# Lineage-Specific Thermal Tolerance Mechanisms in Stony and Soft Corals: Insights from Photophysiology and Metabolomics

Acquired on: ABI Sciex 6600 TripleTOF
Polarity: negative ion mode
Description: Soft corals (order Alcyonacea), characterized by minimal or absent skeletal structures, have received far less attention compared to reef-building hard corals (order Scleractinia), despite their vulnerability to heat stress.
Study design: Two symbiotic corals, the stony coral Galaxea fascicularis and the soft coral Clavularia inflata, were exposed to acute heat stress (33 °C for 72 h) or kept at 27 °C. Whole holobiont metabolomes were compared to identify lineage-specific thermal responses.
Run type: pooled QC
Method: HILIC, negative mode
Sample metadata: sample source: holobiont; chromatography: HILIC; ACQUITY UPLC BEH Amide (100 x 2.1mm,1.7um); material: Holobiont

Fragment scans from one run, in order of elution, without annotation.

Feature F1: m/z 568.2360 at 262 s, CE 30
Ion m/z,relative abundance
217.002,100

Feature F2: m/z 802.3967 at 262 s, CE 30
Ion m/z,relative abundance
217.000,100
334.088,7
334.069,4

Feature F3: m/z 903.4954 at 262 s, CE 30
Ion m/z,relative abundance
318.102,100
201.025,58
435.175,12
552.266,8

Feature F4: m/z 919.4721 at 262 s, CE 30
Ion m/z,relative abundance
217.002,100
334.081,43
451.164,29
568.237,11

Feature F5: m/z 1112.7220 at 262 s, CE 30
Ion m/z,relative abundance
527.328,100
644.410,91
761.488,46
176.090,31
293.173,22
878.581,8
410.251,7

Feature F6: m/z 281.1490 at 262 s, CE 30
Ion m/z,relative abundance
164.072,100
147.048,100
103.057,17
72.011,6
91.056,5
222.939,4

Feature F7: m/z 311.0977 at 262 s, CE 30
Ion m/z,relative abundance
99.023,100
131.091,58
66.032,14

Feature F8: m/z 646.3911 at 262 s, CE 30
Ion m/z,relative abundance
178.072,100
176.091,29
177.092,17
60.994,13
59.016,9
178.094,8

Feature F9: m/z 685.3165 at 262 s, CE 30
Ion m/z,relative abundance
217.003,100

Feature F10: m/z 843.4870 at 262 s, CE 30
Ion m/z,relative abundance
141.014,100
258.097,54
374.986,24
375.001,20
375.023,16

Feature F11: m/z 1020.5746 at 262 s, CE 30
Ion m/z,relative abundance
318.097,100
201.027,88
552.255,35
435.180,31
552.281,28
669.347,23
318.138,12

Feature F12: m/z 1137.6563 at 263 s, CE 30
Ion m/z,relative abundance
552.261,100
669.338,56
318.099,42
786.421,30
435.196,30
201.025,24
669.356,19
786.445,10
318.111,6

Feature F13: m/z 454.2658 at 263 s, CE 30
Ion m/z,relative abundance
454.271,100
111.018,20

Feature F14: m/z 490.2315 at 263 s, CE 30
Ion m/z,relative abundance
490.233,100
148.043,69
446.203,64
446.221,48
223.107,28

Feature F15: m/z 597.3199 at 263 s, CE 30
Ion m/z,relative abundance
258.146,100

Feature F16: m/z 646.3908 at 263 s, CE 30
Ion m/z,relative abundance
178.071,100
176.090,31
177.097,22
60.994,15
59.015,5

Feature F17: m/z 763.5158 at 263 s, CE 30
Ion m/z,relative abundance
178.072,100
176.093,22
177.095,15
295.146,12
60.994,7

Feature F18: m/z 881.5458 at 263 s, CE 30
Ion m/z,relative abundance
178.072,100
179.075,54
176.090,45
295.146,42
179.066,25
293.178,16
60.994,14
296.151,5

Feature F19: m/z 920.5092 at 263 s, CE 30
Ion m/z,relative abundance
217.007,100
334.077,79
216.993,16

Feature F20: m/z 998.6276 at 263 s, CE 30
Ion m/z,relative abundance
529.313,100
178.069,56
530.313,50
295.147,19
179.084,15
296.162,12
178.091,5

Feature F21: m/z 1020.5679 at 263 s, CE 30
Ion m/z,relative abundance
552.261,100
318.101,33
435.183,31
552.293,29
201.035,28
201.020,21

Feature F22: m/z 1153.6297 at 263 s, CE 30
Ion m/z,relative abundance
685.304,100
568.240,23
334.090,21
568.250,20
217.000,17

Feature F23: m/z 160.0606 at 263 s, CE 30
Ion m/z,relative abundance
59.015,100

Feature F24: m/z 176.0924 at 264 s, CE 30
Ion m/z,relative abundance
59.014,100

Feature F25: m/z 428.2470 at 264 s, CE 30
Ion m/z,relative abundance
428.251,100
214.153,21
239.149,17
186.118,15

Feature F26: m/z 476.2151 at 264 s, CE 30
Ion m/z,relative abundance
476.217,100
260.150,67
432.194,19

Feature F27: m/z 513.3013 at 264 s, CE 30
Ion m/z,relative abundance
513.305,100
511.661,12
257.160,8
158.102,5
162.080,1

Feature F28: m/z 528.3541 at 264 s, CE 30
Ion m/z,relative abundance
176.091,100
59.015,100
177.094,44
484.287,7
60.018,6

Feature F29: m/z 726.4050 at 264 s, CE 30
Ion m/z,relative abundance
141.016,100
375.002,29

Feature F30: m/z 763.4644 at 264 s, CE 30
Ion m/z,relative abundance
178.070,100
176.094,15
295.144,10
177.097,6
60.994,5
59.011,4
293.176,4
